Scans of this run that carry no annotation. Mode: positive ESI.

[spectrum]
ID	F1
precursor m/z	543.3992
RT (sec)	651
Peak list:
85.0961 / 9
187.1459 / 16
231.1011 / 12
259.0749 / 9
259.1238 / 17
260.1233 / 18
261.1468 / 100
263.1586 / 21
283.2610 / 9
285.1848 / 10
348.9574 / 10
499.3549 / 10
541.4298 / 17
543.4013 / 20

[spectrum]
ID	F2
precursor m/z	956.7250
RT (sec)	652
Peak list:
133.0818 / 5
199.1720 / 6
227.1969 / 100
228.1983 / 7
255.2302 / 82
256.2309 / 17
271.2247 / 5
283.2600 / 4
359.2755 / 4
387.3046 / 5
527.4045 / 8
554.3773 / 4
953.6217 / 5
956.7276 / 55

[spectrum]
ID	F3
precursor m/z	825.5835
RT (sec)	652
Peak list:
117.0953 / 8
306.1665 / 8
307.2954 / 6
311.1995 / 7
365.1167 / 7
367.2404 / 6
545.3389 / 7
758.5328 / 6
764.5629 / 11
765.5494 / 8
765.6022 / 6
823.5535 / 13
823.6489 / 11
825.5853 / 100

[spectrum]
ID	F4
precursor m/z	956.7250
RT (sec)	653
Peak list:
136.1205 / 6
145.0985 / 5
199.1662 / 7
211.2007 / 5
215.2200 / 5
227.1993 / 100
228.2041 / 10
255.2300 / 90
283.2584 / 15
403.2732 / 5
453.3412 / 5
764.5522 / 8
765.5583 / 5
956.7151 / 50

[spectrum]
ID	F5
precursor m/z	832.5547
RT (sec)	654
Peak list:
133.0957 / 4
175.1313 / 9
233.1887 / 4
295.1154 / 5
337.1068 / 4
365.1339 / 8
764.5611 / 100
765.5721 / 28
766.5753 / 10
802.0686 / 4
829.5776 / 6
829.6752 / 5
830.5712 / 12
830.6438 / 5

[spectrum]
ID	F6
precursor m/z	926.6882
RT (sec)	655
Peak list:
99.0746 / 41
115.0712 / 37
157.1169 / 48
175.1281 / 62
186.1210 / 37
233.1710 / 100
244.1621 / 44
273.1843 / 66
291.2126 / 43
505.3486 / 36
679.4669 / 39
790.5837 / 32
922.0010 / 45
926.6937 / 67

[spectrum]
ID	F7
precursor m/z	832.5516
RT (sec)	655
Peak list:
81.0655 / 7
99.0792 / 7
193.1549 / 7
233.1796 / 11
337.0978 / 15
634.5772 / 7
652.5963 / 8
668.6481 / 7
764.5609 / 100
765.5641 / 47
766.5611 / 9
828.6168 / 7
829.6185 / 10
830.5734 / 55

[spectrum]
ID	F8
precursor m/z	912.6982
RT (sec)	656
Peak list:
199.1682 / 4
227.1975 / 87
228.2030 / 12
255.2295 / 100
256.2343 / 15
283.2569 / 5
299.2579 / 4
359.2866 / 4
387.3182 / 4
910.6214 / 3
912.6961 / 45

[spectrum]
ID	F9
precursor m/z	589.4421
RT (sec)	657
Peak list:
100.0952 / 4
149.0928 / 4
277.1325 / 4
303.1530 / 4
305.1698 / 100
306.1727 / 8
307.1801 / 8
317.1794 / 3
333.2126 / 4
337.0989 / 5
445.3569 / 4
501.4091 / 3
587.4363 / 12
589.4402 / 29

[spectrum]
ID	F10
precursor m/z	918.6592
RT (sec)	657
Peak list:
157.1198 / 11
227.1933 / 9
228.2017 / 16
233.1707 / 12
291.1989 / 9
337.1010 / 10
551.3992 / 9
737.5002 / 9
914.7056 / 14
915.5800 / 10
915.6857 / 13
916.6140 / 23
916.6881 / 11
918.6608 / 100

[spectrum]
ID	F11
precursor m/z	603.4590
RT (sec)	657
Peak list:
117.0878 / 4
121.0966 / 4
133.0822 / 4
317.1690 / 28
317.2068 / 9
318.1797 / 6
319.1852 / 100
320.1883 / 15
337.1063 / 4
365.1406 / 7
366.1469 / 5
601.4390 / 9
603.4669 / 16

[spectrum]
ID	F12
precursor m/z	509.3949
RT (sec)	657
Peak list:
93.0619 / 6
109.0611 / 4
162.1326 / 6
227.1370 / 100
228.1393 / 23
228.2309 / 6
229.1137 / 5
247.0999 / 6
267.1024 / 4
305.2458 / 7
365.1383 / 6
381.3449 / 5
506.4694 / 4
509.3938 / 52

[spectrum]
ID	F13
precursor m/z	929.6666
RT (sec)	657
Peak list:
117.0880 / 32
159.1367 / 25
175.1288 / 59
215.1451 / 37
233.1733 / 46
244.1625 / 35
273.1830 / 39
291.2161 / 36
302.2080 / 28
679.4593 / 29
926.6896 / 33
927.1954 / 34
927.6923 / 34
929.6656 / 100

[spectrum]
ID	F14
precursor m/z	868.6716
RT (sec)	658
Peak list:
227.1970 / 99
228.2031 / 10
255.2292 / 100
256.2338 / 25
283.2614 / 3
359.2809 / 3
851.6488 / 3
865.6705 / 4
868.6729 / 36

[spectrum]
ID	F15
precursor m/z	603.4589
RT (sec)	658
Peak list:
317.1711 / 12
317.2147 / 4
319.1848 / 100
320.1894 / 16
365.1349 / 6
366.1377 / 4
601.4556 / 7
603.4580 / 26

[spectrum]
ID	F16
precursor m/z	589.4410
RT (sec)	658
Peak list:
100.1087 / 5
214.1644 / 7
230.2126 / 5
303.1888 / 14
305.1690 / 100
306.1740 / 24
307.1812 / 6
311.2128 / 5
319.1868 / 9
386.3098 / 5
586.4308 / 5
587.4556 / 12
587.5413 / 7
589.4412 / 35

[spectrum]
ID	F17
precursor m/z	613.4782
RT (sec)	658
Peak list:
109.0594 / 7
133.0948 / 10
163.1427 / 8
233.1122 / 10
243.1322 / 13
311.2943 / 7
315.1503 / 7
327.1888 / 26
329.2065 / 100
330.2167 / 18
455.3960 / 7
545.4181 / 15
611.4604 / 10
613.4821 / 32

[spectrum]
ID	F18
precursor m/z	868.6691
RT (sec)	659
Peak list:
227.1969 / 86
228.2012 / 11
255.2283 / 100
256.2323 / 16
868.6663 / 30

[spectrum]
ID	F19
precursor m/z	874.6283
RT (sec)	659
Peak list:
117.0861 / 3
227.2003 / 5
228.2025 / 8
255.2281 / 8
256.2328 / 8
287.1920 / 3
531.4254 / 4
559.4113 / 5
692.6469 / 8
738.5131 / 4
870.6656 / 4
871.6387 / 5
871.7128 / 4
874.6286 / 100

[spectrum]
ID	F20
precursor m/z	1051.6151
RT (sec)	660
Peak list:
417.2110 / 4
417.7452 / 4
453.0254 / 4
458.2595 / 4
513.3904 / 8
557.4243 / 6
558.4250 / 4
584.1884 / 4
639.2183 / 4
1049.1956 / 4
1049.5995 / 19
1049.6807 / 6
1049.7474 / 4
1051.6141 / 100

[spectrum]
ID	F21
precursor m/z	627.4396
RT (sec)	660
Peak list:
117.0874 / 80
157.1194 / 47
175.1300 / 79
233.1699 / 82
291.2164 / 54
389.2487 / 68
438.2898 / 53
447.2916 / 80
467.3090 / 45
505.3318 / 100
506.3314 / 44
563.3755 / 80
621.4153 / 96
625.4674 / 42

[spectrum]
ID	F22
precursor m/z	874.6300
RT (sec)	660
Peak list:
115.0712 / 7
227.1971 / 11
228.2012 / 7
255.2301 / 8
256.2323 / 9
337.0993 / 6
355.2894 / 5
531.4153 / 6
556.4073 / 5
559.3896 / 5
692.6375 / 7
738.4854 / 6
871.6776 / 7
874.6266 / 100

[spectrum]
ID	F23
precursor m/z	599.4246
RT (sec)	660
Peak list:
151.1082 / 23
201.0861 / 6
261.1857 / 9
315.1551 / 9
319.1846 / 53
365.1324 / 11
411.3580 / 10
412.3640 / 6
443.3469 / 100
444.3483 / 28
485.3616 / 17
486.3624 / 7
597.4634 / 14
599.4261 / 12

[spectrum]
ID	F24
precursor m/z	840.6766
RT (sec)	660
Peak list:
133.0824 / 12
175.1244 / 9
186.1225 / 7
215.1444 / 7
227.1957 / 100
228.2004 / 20
271.2674 / 8
291.2118 / 11
365.1265 / 10
380.2531 / 7
530.4271 / 8
795.5460 / 9
837.5637 / 8
840.6745 / 23

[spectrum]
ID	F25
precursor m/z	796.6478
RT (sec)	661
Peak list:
117.0881 / 13
137.1023 / 8
175.1300 / 22
227.1983 / 100
228.2017 / 14
233.1691 / 9
283.2621 / 9
337.0990 / 14
447.2855 / 7
483.3798 / 8
505.3336 / 8
563.3763 / 10
737.5004 / 10
796.6403 / 15

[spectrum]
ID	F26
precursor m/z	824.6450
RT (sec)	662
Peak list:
227.1973 / 99
228.2009 / 15
255.2285 / 100
256.2312 / 14
509.3971 / 3
824.6483 / 27

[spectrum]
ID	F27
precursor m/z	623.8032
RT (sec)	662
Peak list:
115.0709 / 36
117.0855 / 56
157.1222 / 34
175.1288 / 60
233.1729 / 85
371.2363 / 25
380.2428 / 24
389.2510 / 68
447.2892 / 100
505.3330 / 56
506.3345 / 31
563.3730 / 47
621.4220 / 77
621.5413 / 38

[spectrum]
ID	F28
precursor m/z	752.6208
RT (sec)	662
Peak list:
121.0398 / 4
133.0804 / 8
157.1004 / 4
207.1316 / 4
227.1976 / 100
228.2024 / 14
275.2163 / 4
286.2228 / 4
311.2882 / 7
395.2492 / 4
469.2899 / 6
748.6309 / 4
749.5787 / 9
752.6260 / 13

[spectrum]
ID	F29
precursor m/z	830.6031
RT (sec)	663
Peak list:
178.1203 / 3
227.2006 / 4
228.2001 / 8
255.2264 / 6
256.2287 / 7
309.2715 / 4
365.1477 / 5
514.3835 / 4
547.4160 / 3
764.5661 / 6
826.6632 / 4
827.6095 / 4
828.6399 / 3
830.6025 / 100

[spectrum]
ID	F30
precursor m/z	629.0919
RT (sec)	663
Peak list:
117.0873 / 22
175.1301 / 26
186.1210 / 22
233.1716 / 30
389.2505 / 44
409.2646 / 26
447.2898 / 59
448.2974 / 25
467.3110 / 24
505.3311 / 47
563.3763 / 45
621.4215 / 21
627.4566 / 22
629.0928 / 100

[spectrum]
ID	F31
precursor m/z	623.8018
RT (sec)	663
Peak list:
117.0868 / 96
157.1163 / 35
175.1304 / 99
186.1161 / 44
215.1409 / 47
233.1704 / 99
291.2137 / 32
313.1887 / 39
389.2504 / 53
447.2946 / 100
505.3301 / 77
563.3748 / 58
621.4176 / 73
621.5427 / 63

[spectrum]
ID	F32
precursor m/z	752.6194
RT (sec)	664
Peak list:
179.1353 / 4
227.1971 / 100
227.2300 / 7
228.2000 / 16
271.2294 / 4
275.2709 / 4
311.2922 / 7
312.3008 / 4
347.1790 / 4
445.3020 / 4
637.6852 / 4
749.5486 / 9
750.5222 / 4
752.6298 / 18

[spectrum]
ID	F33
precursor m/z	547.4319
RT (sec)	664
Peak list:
163.9967 / 8
195.9657 / 9
231.0227 / 11
235.1287 / 100
236.1427 / 11
255.2254 / 9
337.0984 / 45
365.1296 / 11
390.2496 / 9
487.3477 / 9
503.3560 / 8
545.4302 / 22
545.4624 / 13
547.4257 / 55

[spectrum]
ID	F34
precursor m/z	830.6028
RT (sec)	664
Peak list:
227.1994 / 9
228.2011 / 12
255.2294 / 12
309.2734 / 12
337.1028 / 6
365.1344 / 15
513.3824 / 6
514.3870 / 6
650.5689 / 5
761.6039 / 5
764.5642 / 9
827.5925 / 8
827.6566 / 5
830.6004 / 100

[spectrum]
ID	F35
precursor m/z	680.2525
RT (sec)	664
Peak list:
337.1012 / 42
338.1057 / 7
365.1342 / 100
366.1360 / 17
367.1371 / 4
664.6165 / 4
677.5262 / 4

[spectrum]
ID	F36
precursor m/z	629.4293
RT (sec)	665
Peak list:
117.0871 / 49
175.1288 / 29
186.1195 / 29
233.1749 / 40
389.2486 / 100
409.2628 / 54
447.2924 / 95
467.3070 / 31
467.8076 / 39
496.3273 / 34
505.3319 / 75
563.3740 / 43
621.4191 / 29
629.4343 / 73

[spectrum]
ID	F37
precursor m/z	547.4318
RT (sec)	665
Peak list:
91.0472 / 8
146.0649 / 7
161.0962 / 7
175.0807 / 7
199.1622 / 12
233.0770 / 13
234.1129 / 9
235.1269 / 100
306.2342 / 8
327.2349 / 8
337.1057 / 40
359.0224 / 7
545.4175 / 31
547.4324 / 40

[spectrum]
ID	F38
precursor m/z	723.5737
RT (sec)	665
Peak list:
123.0375 / 5
227.1945 / 9
239.1454 / 4
245.1073 / 6
262.2495 / 4
308.2626 / 6
397.3771 / 13
411.3528 / 6
586.4530 / 5
656.4820 / 7
657.4980 / 6
720.5135 / 5
721.5516 / 24
723.5745 / 100

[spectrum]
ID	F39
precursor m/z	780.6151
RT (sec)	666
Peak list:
184.0713 / 4
227.1967 / 100
228.2026 / 18
255.2290 / 89
256.2336 / 16
283.2599 / 8
645.4429 / 5
778.6121 / 3
780.6177 / 20

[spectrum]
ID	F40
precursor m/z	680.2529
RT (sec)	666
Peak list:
337.1037 / 36
338.1041 / 10
365.1333 / 100
366.1371 / 27
664.6159 / 4

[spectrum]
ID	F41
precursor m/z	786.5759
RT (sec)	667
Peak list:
184.0679 / 11
185.0752 / 4
227.1946 / 6
228.2026 / 5
255.2299 / 6
256.2315 / 6
257.2382 / 3
375.2786 / 3
445.2260 / 9
585.4392 / 4
783.5773 / 3
784.5666 / 6
784.6130 / 3
786.5748 / 100

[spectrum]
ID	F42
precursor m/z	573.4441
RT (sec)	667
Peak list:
147.1151 / 6
190.0170 / 7
200.9433 / 6
261.1436 / 100
262.1448 / 23
302.1649 / 6
312.3182 / 7
323.2924 / 7
337.1060 / 20
365.1359 / 11
366.1319 / 7
411.3675 / 14
571.4358 / 10
573.4424 / 51

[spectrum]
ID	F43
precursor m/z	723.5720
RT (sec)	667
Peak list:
121.0572 / 9
133.0321 / 10
165.0869 / 9
177.1080 / 16
262.2516 / 100
262.3028 / 9
280.2595 / 37
546.5116 / 22
585.4537 / 11
708.5724 / 11
709.5839 / 10
720.5652 / 10
721.5499 / 41
723.5747 / 79

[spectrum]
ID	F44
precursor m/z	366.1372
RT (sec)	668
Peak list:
105.0294 / 51
145.1046 / 100
225.0682 / 45
348.2962 / 86
366.1411 / 67

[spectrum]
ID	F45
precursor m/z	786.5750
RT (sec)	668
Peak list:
145.0989 / 3
184.0719 / 11
228.2010 / 12
229.2053 / 3
256.2339 / 5
257.2357 / 4
293.2089 / 4
309.2749 / 5
445.2329 / 9
446.2371 / 5
783.5625 / 5
783.6624 / 3
784.5852 / 4
786.5767 / 100

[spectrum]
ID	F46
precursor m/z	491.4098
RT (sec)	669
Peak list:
107.0799 / 14
127.0361 / 36
127.0568 / 9
137.0531 / 13
138.9957 / 9
179.1403 / 10
232.1090 / 10
269.1409 / 22
337.1080 / 10
365.1209 / 12
381.2587 / 100
382.2584 / 29
488.3563 / 13
489.3046 / 35

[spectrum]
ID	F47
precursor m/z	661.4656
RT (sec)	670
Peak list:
133.0834 / 8
195.1203 / 9
207.0592 / 8
225.0715 / 33
227.1982 / 65
255.2273 / 8
375.2079 / 9
403.2435 / 8
489.3158 / 9
549.3481 / 14
601.4519 / 10
658.5002 / 12
659.4728 / 50
661.4641 / 100

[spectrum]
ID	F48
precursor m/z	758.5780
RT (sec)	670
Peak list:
107.0823 / 8
184.0708 / 76
185.0780 / 9
205.1142 / 8
227.1927 / 15
227.2192 / 8
267.1596 / 8
307.2648 / 15
323.2549 / 13
445.2303 / 33
451.2450 / 8
755.5648 / 11
756.5253 / 18
758.5817 / 100

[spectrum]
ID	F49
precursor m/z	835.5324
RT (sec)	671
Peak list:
365.1349 / 75
366.1429 / 14
493.3849 / 100
494.3885 / 21
495.3914 / 3

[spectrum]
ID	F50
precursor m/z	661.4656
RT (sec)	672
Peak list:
121.1218 / 5
225.0735 / 18
227.1982 / 59
233.0745 / 7
377.1951 / 5
403.2709 / 6
437.2192 / 6
489.3224 / 9
549.3455 / 11
601.4385 / 7
602.4564 / 7
658.4995 / 16
659.4689 / 100
661.4685 / 75

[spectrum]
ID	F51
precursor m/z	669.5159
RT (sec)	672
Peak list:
179.1589 / 5
226.9462 / 4
273.2060 / 5
323.2566 / 7
325.2105 / 9
365.1324 / 12
383.2158 / 14
384.2115 / 4
385.2330 / 7
387.2538 / 12
388.2539 / 9
667.4766 / 12
667.5560 / 7
669.5214 / 100

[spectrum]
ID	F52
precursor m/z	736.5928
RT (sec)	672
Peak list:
199.1662 / 3
227.1978 / 98
228.2002 / 17
255.2294 / 100
256.2347 / 15
257.2389 / 4
283.2643 / 3
433.2362 / 3
736.5943 / 9

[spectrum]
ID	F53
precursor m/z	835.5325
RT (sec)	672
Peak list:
365.1330 / 83
366.1374 / 11
381.2682 / 4
493.3831 / 100
494.3885 / 41
495.3928 / 5
833.6976 / 3

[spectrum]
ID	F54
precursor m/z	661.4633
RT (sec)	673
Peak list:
189.0506 / 5
225.0721 / 27
227.1964 / 68
228.2019 / 7
233.0692 / 6
301.2095 / 6
311.2924 / 11
375.2140 / 10
489.3141 / 5
601.4463 / 14
602.4700 / 5
658.5059 / 20
659.4700 / 100
661.4641 / 49

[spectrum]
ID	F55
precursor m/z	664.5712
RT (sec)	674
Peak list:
225.0706 / 5
227.1972 / 100
228.2019 / 21
325.1934 / 3
337.0975 / 3
365.1433 / 7
366.1230 / 4
661.4654 / 11
662.4657 / 8
662.5283 / 4
664.5759 / 4

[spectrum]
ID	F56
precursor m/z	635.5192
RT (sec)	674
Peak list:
133.0978 / 9
149.1303 / 7
199.0051 / 9
209.1131 / 9
249.1379 / 9
325.1868 / 11
325.2094 / 8
337.0988 / 12
339.2870 / 11
355.3351 / 7
632.5062 / 7
633.4929 / 23
633.5662 / 9
635.5172 / 100

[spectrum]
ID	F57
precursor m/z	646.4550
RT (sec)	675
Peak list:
117.0855 / 20
233.1759 / 18
310.2832 / 16
337.0987 / 100
387.2433 / 22
447.2899 / 29
496.3209 / 23
505.3268 / 18
561.3475 / 19
621.3989 / 23
643.4356 / 18
643.4918 / 67
644.4934 / 53
644.6040 / 16

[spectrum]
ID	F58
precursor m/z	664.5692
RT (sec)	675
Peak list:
105.0665 / 3
121.0956 / 4
133.0870 / 4
151.1071 / 5
225.0722 / 6
227.1973 / 100
228.2006 / 17
325.2046 / 5
365.1400 / 10
383.2172 / 11
509.3891 / 6
661.4705 / 20
662.4760 / 13
664.5687 / 5

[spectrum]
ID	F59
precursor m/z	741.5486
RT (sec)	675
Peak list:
151.1412 / 5
199.1622 / 6
201.1558 / 5
219.1402 / 5
227.1954 / 5
249.1108 / 4
255.2211 / 6
337.1045 / 6
433.2296 / 4
673.5305 / 4
738.6758 / 5
739.4810 / 8
739.5484 / 11
741.5468 / 100

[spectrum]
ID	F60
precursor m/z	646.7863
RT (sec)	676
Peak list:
117.0873 / 7
175.1310 / 14
233.1718 / 18
310.2744 / 9
337.1022 / 100
387.2357 / 14
389.2648 / 8
445.2797 / 10
447.2917 / 14
505.3336 / 8
563.3786 / 10
621.4282 / 7
643.4890 / 11
644.4928 / 15

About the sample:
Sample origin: Homo sapiens
MS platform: maXis
Study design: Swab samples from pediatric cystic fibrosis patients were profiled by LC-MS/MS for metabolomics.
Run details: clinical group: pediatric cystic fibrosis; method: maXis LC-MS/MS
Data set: Pediatric CF samples
Accession: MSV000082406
